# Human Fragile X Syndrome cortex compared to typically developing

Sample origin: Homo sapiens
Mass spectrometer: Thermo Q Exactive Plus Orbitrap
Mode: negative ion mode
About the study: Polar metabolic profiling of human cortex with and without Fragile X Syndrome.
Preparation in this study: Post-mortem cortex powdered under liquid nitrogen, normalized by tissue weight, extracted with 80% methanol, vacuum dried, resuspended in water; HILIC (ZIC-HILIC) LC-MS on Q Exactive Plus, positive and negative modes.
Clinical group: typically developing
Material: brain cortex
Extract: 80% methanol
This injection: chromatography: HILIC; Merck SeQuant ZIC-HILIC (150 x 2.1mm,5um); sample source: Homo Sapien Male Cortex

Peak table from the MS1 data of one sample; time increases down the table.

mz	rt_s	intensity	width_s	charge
123.901	87	5.2e4	23	-
405.769	87	5.1e4	9	2
807.505	87	4.8e4	9	-
515.265	87	4.6e4	13	1
463.265	87	4.5e4	9	2
380.761	87	4.4e4	12	2
774.532	87	4.3e4	7	-
100.515	87	4.3e4	9	-
313.079	87	6.9e4	19	-
689.897	87	5.8e4	10	2
603.381	87	5.8e4	10	2
102.055	88	4.5e5	14	-
902.642	88	3.6e5	13	1
704.921	88	3.3e5	10	2
918.634	88	2.2e5	16	1
370.279	88	1.9e5	13	1
427.300	88	1.3e5	12	1
886.609	88	1.1e5	13	1
814.561	88	1.1e5	10	-
379.753	88	9.9e4	9	2
876.626	88	9.1e4	15	1
808.552	88	8.5e4	13	-
862.610	88	8.1e4	13	1
822.543	88	8.0e4	13	1
81.714	88	7.4e4	6	-
874.610	88	6.4e4	10	1
98.738	88	6.4e4	12	-
294.651	88	5.1e4	8	-
860.594	88	4.9e4	12	1
834.574	88	4.7e4	12	-
755.919	88	4.5e4	7	-
805.535	88	4.2e4	9	-
589.366	88	9.4e4	13	1
892.619	90	4.7e5	16	1
878.604	90	2.7e5	16	1
916.658	90	2.2e5	13	1
920.651	90	1.8e5	16	1
932.652	90	1.8e5	22	1
223.028	90	1.5e5	25	-
561.380	90	1.2e5	17	1
